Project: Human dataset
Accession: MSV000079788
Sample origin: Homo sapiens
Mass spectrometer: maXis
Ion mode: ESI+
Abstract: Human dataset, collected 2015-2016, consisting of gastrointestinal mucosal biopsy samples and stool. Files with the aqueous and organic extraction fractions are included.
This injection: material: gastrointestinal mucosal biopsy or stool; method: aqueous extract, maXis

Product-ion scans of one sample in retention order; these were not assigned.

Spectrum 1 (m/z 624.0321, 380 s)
M/Z|I
622.030|100
540.006|13
477.989|5
558.016|4
393.970|3
415.971|3
475.993|3
624.033|2
455.985|2
413.976|2

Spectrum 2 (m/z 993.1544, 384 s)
M/Z|I
129.102|100
120.079|66
228.170|38
215.137|30
187.106|29
243.132|28
231.169|28
215.104|26
211.107|22
244.095|19
347.101|19
159.090|18
235.112|17
216.099|17
186.122|16
356.226|15
173.093|14
330.127|14

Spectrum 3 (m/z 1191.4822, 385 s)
M/Z|I
129.102|100
120.080|62
187.105|41
243.131|28
356.230|25
136.076|23
215.100|21
233.161|20
366.135|19
231.172|17
261.160|17
357.179|16
244.093|15
344.144|15
159.092|14
228.170|14
695.872|13
121.086|13

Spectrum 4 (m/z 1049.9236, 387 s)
M/Z|I
424.199|100
120.081|88
159.092|80
129.101|75
565.283|59
452.191|58
136.073|54
566.276|35
235.105|34
357.169|30
211.144|30
130.064|29
244.103|28
407.165|28
129.064|28
267.109|26
183.147|24
680.422|24

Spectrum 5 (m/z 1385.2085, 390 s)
M/Z|I
136.074|100
284.119|98
120.079|78
129.101|74
110.069|49
189.121|48
974.510|43
226.117|36
132.100|34
684.857|30
913.134|29
685.104|28
731.137|28
912.808|27
974.178|27
219.111|25
973.840|25
143.117|25

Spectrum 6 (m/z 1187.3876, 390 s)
M/Z|I
120.079|100
129.100|95
136.073|66
284.122|62
110.070|34
685.107|32
183.146|32
226.153|31
189.121|30
656.333|26
143.115|25
731.130|25
226.117|25
730.643|24
684.855|22
912.811|22
104.053|22
245.075|21

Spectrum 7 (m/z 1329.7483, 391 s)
M/Z|I
120.081|100
136.075|85
129.102|72
284.122|62
189.123|44
684.858|30
266.160|29
656.841|28
730.885|25
912.807|25
875.114|25
913.146|23
143.117|23
110.071|22
397.208|22
302.209|22
685.107|20
973.843|20

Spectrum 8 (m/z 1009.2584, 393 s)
M/Z|I
120.082|100
129.103|66
216.099|41
259.109|35
716.449|34
823.513|33
716.950|33
242.151|30
824.018|28
630.927|25
277.120|24
840.395|23
824.520|21
772.992|19
889.532|19
356.148|19
477.246|19
187.074|18

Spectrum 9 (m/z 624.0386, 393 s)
M/Z|I
622.036|100
540.011|10
477.993|4
558.021|3
475.997|3
393.973|3
624.038|2
455.991|2

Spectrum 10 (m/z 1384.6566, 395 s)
M/Z|I
284.124|100
129.102|96
136.075|86
120.082|63
684.869|45
201.122|44
712.881|40
200.103|38
183.148|37
143.118|35
913.156|34
110.070|34
226.155|31
369.217|30
685.113|30
189.124|29
132.100|29
245.078|29

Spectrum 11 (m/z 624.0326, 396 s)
M/Z|I
622.030|100
540.006|11
477.990|5
558.016|4
393.971|3
455.987|3
475.992|3
413.976|2

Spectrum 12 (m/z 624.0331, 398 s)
M/Z|I
622.030|100
540.005|11
477.989|5
558.015|4
393.969|3
475.992|3
455.987|2
624.032|2
413.976|2
415.972|2

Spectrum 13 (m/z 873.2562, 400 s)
M/Z|I
129.104|100
120.084|68
159.095|68
136.078|66
130.067|57
110.073|54
183.153|34
812.780|30
157.100|30
169.136|25
201.126|25
185.095|25
300.124|24
213.091|23
813.117|22
339.207|21
200.143|20
812.454|20

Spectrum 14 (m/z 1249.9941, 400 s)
M/Z|I
129.104|100
120.082|97
284.129|53
136.078|50
189.127|43
110.072|33
912.493|28
226.121|28
369.221|27
103.057|26
173.132|26
201.129|25
649.593|23
656.842|23
167.083|23
712.895|22
104.057|21
191.120|21

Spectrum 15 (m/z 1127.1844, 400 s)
M/Z|I
129.104|100
120.082|79
136.078|69
656.850|38
110.072|37
266.166|33
226.123|33
284.129|28
183.151|28
212.109|27
189.125|26
102.056|26
397.217|24
656.605|24
201.123|24
173.130|23
198.129|23
219.116|22

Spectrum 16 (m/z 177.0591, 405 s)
M/Z|I
149.027|100
121.031|30
150.031|16
93.036|5
120.021|3
96.098|2

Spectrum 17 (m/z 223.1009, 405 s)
M/Z|I
149.027|100
121.032|14
150.030|11

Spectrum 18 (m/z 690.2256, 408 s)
M/Z|I
110.070|100
120.079|77
129.101|75
136.074|64
237.130|32
209.100|26
159.089|23
166.058|22
209.138|16
171.112|16
156.074|16
183.111|16
213.083|16
130.064|15
284.122|15
226.152|15
185.161|15
207.110|14

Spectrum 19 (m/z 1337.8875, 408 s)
M/Z|I
120.079|100
284.120|79
136.073|55
129.100|48
189.120|39
730.885|33
191.116|31
369.207|30
685.108|29
684.857|29
143.116|27
912.808|26
684.603|24
132.099|23
101.070|23
713.388|22
685.369|22
212.144|21

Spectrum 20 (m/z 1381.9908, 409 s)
M/Z|I
136.073|100
120.080|80
284.123|80
110.069|78
129.101|59
189.121|47
713.620|44
226.116|37
240.094|36
912.801|34
185.160|34
875.115|33
656.832|31
137.080|31
219.109|30
631.563|30
712.873|30
730.878|30

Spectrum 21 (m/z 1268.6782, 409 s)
M/Z|I
136.076|100
120.083|92
129.104|67
284.128|57
191.120|43
200.103|41
110.072|41
226.158|39
132.103|30
183.151|29
236.141|29
203.106|27
219.118|27
115.090|25
231.102|25
189.124|24
137.080|23
684.871|23

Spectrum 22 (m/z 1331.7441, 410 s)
M/Z|I
129.104|100
120.082|87
284.126|81
136.077|61
189.124|56
110.073|48
685.122|44
656.349|41
730.905|41
656.598|38
143.121|37
244.095|34
875.460|32
974.557|31
912.500|30
713.139|30
200.106|29
242.153|27

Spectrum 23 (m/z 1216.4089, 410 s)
M/Z|I
136.078|100
284.125|80
129.104|74
120.082|66
157.133|41
684.867|40
656.603|38
249.128|31
185.092|30
200.107|29
110.071|26
730.914|26
684.617|25
842.101|24
656.846|24
397.217|24
291.158|24
101.071|23

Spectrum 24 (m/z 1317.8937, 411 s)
M/Z|I
120.081|100
129.102|89
284.122|78
136.075|52
226.117|38
138.057|36
685.360|34
684.857|32
189.123|31
913.148|30
226.153|27
730.885|26
912.807|26
730.640|25
913.472|25
217.132|25
132.102|24
427.902|23

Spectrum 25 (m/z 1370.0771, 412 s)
M/Z|I
120.080|100
136.074|72
129.102|53
284.124|38
189.122|36
912.476|31
656.587|30
143.117|29
649.596|29
685.108|28
219.110|28
631.816|26
684.867|25
203.103|24
875.122|23
132.102|22
226.152|22
780.397|22

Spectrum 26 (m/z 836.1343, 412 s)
M/Z|I
129.101|100
120.080|71
110.071|59
136.075|58
237.134|45
159.089|41
213.084|29
226.153|28
284.123|28
130.064|22
197.129|22
355.189|20
240.135|19
157.094|19
350.217|19
452.259|19
166.059|19
173.127|18

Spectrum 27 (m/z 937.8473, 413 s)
M/Z|I
120.080|100
129.101|100
136.075|75
237.134|52
110.071|46
284.122|44
159.091|43
240.133|35
350.217|34
213.158|30
125.067|29
183.108|29
226.117|28
166.059|28
383.198|27
213.086|26
207.115|26
185.164|25

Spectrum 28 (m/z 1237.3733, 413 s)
M/Z|I
120.080|100
129.102|81
136.075|61
284.125|53
169.095|33
226.116|32
110.072|31
397.207|30
685.105|30
189.122|29
173.127|29
185.091|28
581.284|28
656.341|28
183.151|28
219.111|27
369.213|27
121.084|26

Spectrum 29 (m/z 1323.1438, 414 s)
M/Z|I
120.079|100
136.076|98
129.102|81
284.123|56
657.092|48
152.054|39
110.069|39
132.100|37
129.063|35
730.876|35
875.118|34
143.117|34
813.425|33
649.584|32
656.577|32
655.340|31
138.055|31
624.573|31

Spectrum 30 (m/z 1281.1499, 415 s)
M/Z|I
120.080|100
136.076|75
129.101|74
284.122|35
685.107|30
189.122|29
730.892|28
226.117|25
240.096|24
185.089|23
219.112|22
875.101|21
685.360|21
677.613|20
258.107|20
103.056|19
452.219|19
110.071|19

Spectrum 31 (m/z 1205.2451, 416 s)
M/Z|I
244.095|100
120.080|85
136.074|62
129.101|62
650.090|54
284.124|44
215.136|42
226.119|42
199.107|42
169.096|40
231.096|38
631.817|37
357.137|35
656.331|35
246.108|33
229.083|33
358.141|33
189.122|32

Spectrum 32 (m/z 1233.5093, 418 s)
M/Z|I
129.102|100
120.080|93
136.076|46
649.333|39
284.125|39
189.123|34
141.101|33
110.073|30
203.100|30
231.100|29
324.127|28
130.051|27
183.112|27
201.124|26
369.210|25
713.125|24
344.112|24
173.129|23

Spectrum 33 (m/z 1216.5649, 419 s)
M/Z|I
136.075|100
129.101|83
120.080|62
284.122|44
159.088|40
244.092|37
397.205|30
185.129|30
216.097|30
201.124|28
657.099|27
730.905|26
121.085|25
274.093|23
656.845|23
666.365|23
656.326|22
187.071|21

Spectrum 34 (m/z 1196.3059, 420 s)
M/Z|I
244.092|100
357.140|59
129.102|47
246.107|37
229.083|29
120.080|29
136.075|28
357.174|27
470.221|26
235.109|25
227.100|23
201.084|21
581.279|17
343.159|17
228.136|16
245.096|16
185.090|16
302.097|16

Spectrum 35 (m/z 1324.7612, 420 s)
M/Z|I
129.102|100
120.080|78
136.074|69
284.123|64
974.528|45
101.074|44
143.117|43
110.071|40
229.155|40
219.115|36
159.090|35
632.076|31
713.385|31
240.096|28
628.741|27
686.424|27
684.600|26
152.059|26

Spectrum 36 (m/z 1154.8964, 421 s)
M/Z|I
129.102|100
120.080|66
136.074|44
284.123|42
159.091|39
200.139|27
514.217|26
130.106|26
427.181|25
189.126|22
169.098|21
809.425|21
613.283|20
143.116|20
171.114|20
686.425|20
185.097|20
254.148|19

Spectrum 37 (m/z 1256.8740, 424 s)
M/Z|I
129.102|100
120.080|82
136.074|71
226.153|51
152.054|41
284.124|40
110.072|39
684.860|32
285.136|27
312.157|26
137.079|25
141.101|24
369.206|24
159.088|24
203.101|24
217.085|23
397.211|23
685.617|23

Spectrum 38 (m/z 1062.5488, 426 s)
M/Z|I
129.102|100
136.072|46
159.091|40
120.080|35
216.098|34
101.072|31
288.134|30
284.120|24
201.125|23
200.140|23
110.071|22
160.096|22
213.087|21
286.122|20
537.223|19
199.109|19
229.112|18
235.105|18

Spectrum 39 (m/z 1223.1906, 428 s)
M/Z|I
129.101|100
136.074|77
110.070|74
120.080|69
189.120|43
226.114|40
169.097|34
159.090|34
200.103|31
217.138|29
245.130|27
285.133|25
286.106|24
228.103|23
397.213|22
114.986|22
131.079|22
713.127|22

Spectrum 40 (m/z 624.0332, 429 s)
M/Z|I
622.029|100
540.006|12
477.989|5
558.017|4
393.970|3
455.986|3
475.993|3
624.032|2
413.976|2
541.008|2

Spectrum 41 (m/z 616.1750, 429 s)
M/Z|I
616.175|100
557.162|42
558.165|17
614.178|9
393.980|4
498.155|4
559.162|4
543.148|4
555.169|3
540.001|2
556.162|2
147.118|2
494.305|2
558.032|2
139.074|2
572.194|2
467.525|2
243.138|2

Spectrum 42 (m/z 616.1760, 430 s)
M/Z|I
616.176|100
557.161|45
558.165|13
614.178|8
559.171|3
498.149|3
555.166|2
499.150|2
556.168|1
543.146|1

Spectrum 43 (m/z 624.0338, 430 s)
M/Z|I
622.029|100
540.006|12
477.989|5
558.017|4
624.033|3
475.993|2
393.969|2
455.987|2
413.977|2

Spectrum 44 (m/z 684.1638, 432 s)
M/Z|I
129.102|100
120.081|68
521.141|58
136.075|45
656.163|43
594.169|35
159.091|32
130.064|28
550.363|26
223.107|24
302.160|23
187.146|22
573.321|22
132.078|21
215.134|21
263.103|21
110.070|20
347.094|20

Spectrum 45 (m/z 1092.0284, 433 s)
M/Z|I
129.101|100
120.080|63
136.075|59
201.127|48
110.069|44
183.146|41
169.096|41
159.089|40
616.175|37
211.141|37
258.105|36
617.176|36
316.121|36
201.067|32
288.099|32
240.098|31
377.189|31
687.964|30

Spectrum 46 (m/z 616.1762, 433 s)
M/Z|I
616.176|100
557.163|43
558.165|16
614.179|6
498.150|4
559.168|4
555.169|3
499.152|2
556.170|1
543.146|1

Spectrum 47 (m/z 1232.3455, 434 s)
M/Z|I
615.170|100
616.174|75
617.175|47
1232.339|40
120.080|34
110.071|30
129.101|28
136.075|28
201.122|22
689.346|22
185.091|21
141.100|20
571.175|19
138.053|18
397.205|18
284.122|18
599.048|17
516.089|16

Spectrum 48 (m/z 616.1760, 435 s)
M/Z|I
616.176|100
557.163|49
558.165|17
614.181|6
559.167|3
498.149|3
555.168|2
556.169|1

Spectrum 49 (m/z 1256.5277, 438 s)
M/Z|I
616.172|100
120.082|43
617.181|40
136.075|38
129.102|35
684.839|26
284.124|25
1253.341|24
138.055|24
173.090|24
702.369|22
101.073|20
245.075|18
226.119|18
198.122|18
639.167|18
1236.942|18
132.101|18

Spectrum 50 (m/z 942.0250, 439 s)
M/Z|I
129.102|100
120.080|94
616.175|75
136.075|73
617.172|37
284.196|31
229.116|31
173.129|30
242.147|30
110.071|29
259.105|29
201.122|29
217.082|27
216.098|27
130.107|26
794.403|26
159.091|24
204.133|24

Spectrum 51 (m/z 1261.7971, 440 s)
M/Z|I
326.172|100
794.403|92
314.116|68
907.486|66
315.128|62
204.134|59
454.229|56
1020.570|53
631.339|49
741.320|48
136.076|43
525.265|39
120.081|38
1021.575|38
908.490|38
1091.608|38
129.102|37
183.148|36

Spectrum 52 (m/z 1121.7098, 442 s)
M/Z|I
326.170|100
136.075|82
120.081|80
794.402|73
315.129|71
314.116|67
907.487|60
183.149|56
454.230|56
204.134|50
1020.571|48
244.092|48
631.341|47
1091.608|42
129.101|42
525.267|34
908.489|30
795.404|30

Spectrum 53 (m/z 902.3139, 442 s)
M/Z|I
616.177|100
120.080|48
617.178|48
136.076|46
129.103|30
110.073|25
173.128|23
159.093|23
183.149|21
618.176|17
183.116|17
199.182|17
313.186|14
327.161|13
211.141|13
226.116|13
300.154|13
201.125|13

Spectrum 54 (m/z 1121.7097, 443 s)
M/Z|I
326.170|100
136.075|94
204.134|88
794.402|83
120.081|72
315.128|69
183.148|67
314.116|66
907.487|65
631.338|59
129.102|56
1091.603|54
1020.569|53
244.093|51
454.230|45
217.064|44
795.404|41
525.265|40

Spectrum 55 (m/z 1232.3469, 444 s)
M/Z|I
615.167|100
616.172|66
617.179|39
1232.347|22
136.074|15
571.178|14
129.102|13
284.121|13
573.191|10
120.080|10
204.085|8
569.163|7
143.117|7
226.116|7
560.147|7
1198.749|7
226.150|7
874.780|7

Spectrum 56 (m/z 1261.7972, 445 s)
M/Z|I
326.170|100
794.404|80
454.228|50
204.134|47
907.487|44
315.128|40
1020.572|39
1091.607|38
741.323|37
631.338|37
120.080|34
314.117|33
795.402|33
136.076|30
908.491|29
317.218|28
129.102|28
1021.571|25

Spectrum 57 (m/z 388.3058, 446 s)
M/Z|I
388.305|100
145.048|24
204.125|19
169.097|18
271.928|18
311.219|18
130.085|16
279.786|16
285.172|16
323.147|15
144.100|14
228.139|14
192.182|13
331.143|13
227.039|13
248.975|13
167.094|13
269.936|13

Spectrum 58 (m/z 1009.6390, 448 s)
M/Z|I
120.081|100
136.075|67
244.092|61
326.170|53
183.149|51
794.403|50
129.102|46
315.128|43
204.134|38
907.488|30
631.340|30
428.212|28
795.406|27
157.133|25
525.266|25
314.114|23
429.179|22
284.197|22

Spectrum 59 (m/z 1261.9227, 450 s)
M/Z|I
326.169|100
794.400|72
315.126|63
314.116|63
204.134|62
454.229|61
120.080|60
907.484|52
129.103|47
741.322|41
1020.569|38
1091.609|37
183.149|37
908.487|37
631.339|32
136.077|31
286.124|31
525.266|30

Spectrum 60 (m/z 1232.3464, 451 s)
M/Z|I
615.165|100
136.075|60
616.170|52
129.104|38
120.080|30
1232.335|29
617.173|26
309.156|23
785.434|20
126.056|20
730.665|20
290.164|20
504.240|20
1156.216|19
274.094|19
818.405|18
644.007|18
183.112|17

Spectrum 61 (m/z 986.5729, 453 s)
M/Z|I
120.080|100
129.102|84
136.074|83
616.175|44
187.143|43
185.163|39
110.071|36
260.108|34
217.132|32
250.118|32
226.116|31
181.097|29
244.145|28
199.071|27
617.185|27
141.099|27
159.090|26
246.102|26

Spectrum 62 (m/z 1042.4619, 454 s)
M/Z|I
129.103|100
120.080|94
136.076|83
616.173|62
169.136|59
201.118|53
159.090|52
209.093|49
130.065|44
326.166|43
187.108|41
216.099|39
388.147|39
166.055|39
233.161|38
979.492|38
267.112|36
104.053|36

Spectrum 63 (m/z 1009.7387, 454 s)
M/Z|I
120.080|100
129.102|82
136.076|72
183.149|70
315.130|58
326.169|53
794.401|47
244.092|44
284.197|38
314.115|33
631.338|30
211.143|27
204.134|25
355.232|23
388.259|23
907.487|20
217.062|20
454.222|20

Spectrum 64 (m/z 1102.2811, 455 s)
M/Z|I
129.101|100
136.075|84
159.090|52
120.080|48
104.052|44
129.064|43
197.132|43
138.053|40
544.303|38
257.161|38
300.146|38
127.088|37
216.096|37
616.176|36
143.114|34
211.148|34
933.554|34
189.100|33

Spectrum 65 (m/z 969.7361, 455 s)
M/Z|I
129.102|100
120.080|89
200.103|68
136.075|66
240.133|49
287.131|46
159.089|39
110.072|34
155.079|32
201.124|32
411.194|32
616.171|31
169.096|31
212.103|31
215.139|30
230.117|30
912.975|28
187.104|28

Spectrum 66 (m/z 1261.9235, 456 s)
M/Z|I
326.172|100
794.404|53
183.148|50
120.081|47
1091.613|45
204.133|44
907.481|41
314.118|39
1092.612|38
173.073|37
1020.568|37
136.074|36
315.128|35
741.320|35
129.101|35
454.228|33
628.261|32
429.178|31

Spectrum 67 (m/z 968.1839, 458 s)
M/Z|I
120.080|100
129.102|62
186.091|36
110.070|31
136.073|30
200.103|30
159.088|29
199.183|29
240.096|26
243.130|26
186.122|25
735.433|24
312.148|23
185.092|22
129.066|21
183.108|21
201.121|21
160.080|20

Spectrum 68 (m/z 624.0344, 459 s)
M/Z|I
622.030|100
540.005|13
477.989|5
558.015|4
393.971|4
475.993|4
455.986|3
331.954|2
624.032|2
415.974|2

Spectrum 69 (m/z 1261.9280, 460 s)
M/Z|I
129.101|100
794.403|95
454.230|88
326.172|71
907.482|63
741.320|62
314.114|59
631.341|59
120.080|58
136.077|56
189.121|50
428.216|49
908.480|49
159.090|46
388.252|45
315.129|43
286.126|42
171.113|42

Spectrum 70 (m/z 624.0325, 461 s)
M/Z|I
622.030|100
540.005|14
477.988|6
558.015|4
475.994|3
393.970|3
455.986|3
624.033|3
413.975|2
415.971|2
331.953|2

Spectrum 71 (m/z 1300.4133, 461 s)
M/Z|I
362.139|100
344.125|66
233.095|44
243.134|41
345.129|40
215.086|40
120.080|38
129.101|37
604.265|34
205.099|29
344.183|28
160.079|28
364.146|28
1093.092|28
363.140|26
475.222|26
215.139|25
315.146|24

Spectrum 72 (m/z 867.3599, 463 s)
M/Z|I
120.081|100
129.102|59
247.143|38
219.149|27
215.086|23
104.053|22
136.074|20
217.083|20
110.071|19
187.108|19
189.071|18
302.149|18
344.125|16
201.121|16
171.112|15
318.180|15
217.135|15
231.097|15

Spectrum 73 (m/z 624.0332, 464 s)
M/Z|I
622.030|100
540.005|12
477.988|5
558.015|4
393.970|3
475.992|3
624.032|3
455.986|2
413.975|2
541.007|2

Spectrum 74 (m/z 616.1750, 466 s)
M/Z|I
616.175|100
557.161|51
558.166|19
614.179|6
498.148|4
559.168|3
555.164|3
543.144|3
499.158|3
556.171|2
557.289|2
529.133|2
129.101|2
601.154|1
544.147|1
376.064|1
498.212|1
497.131|1
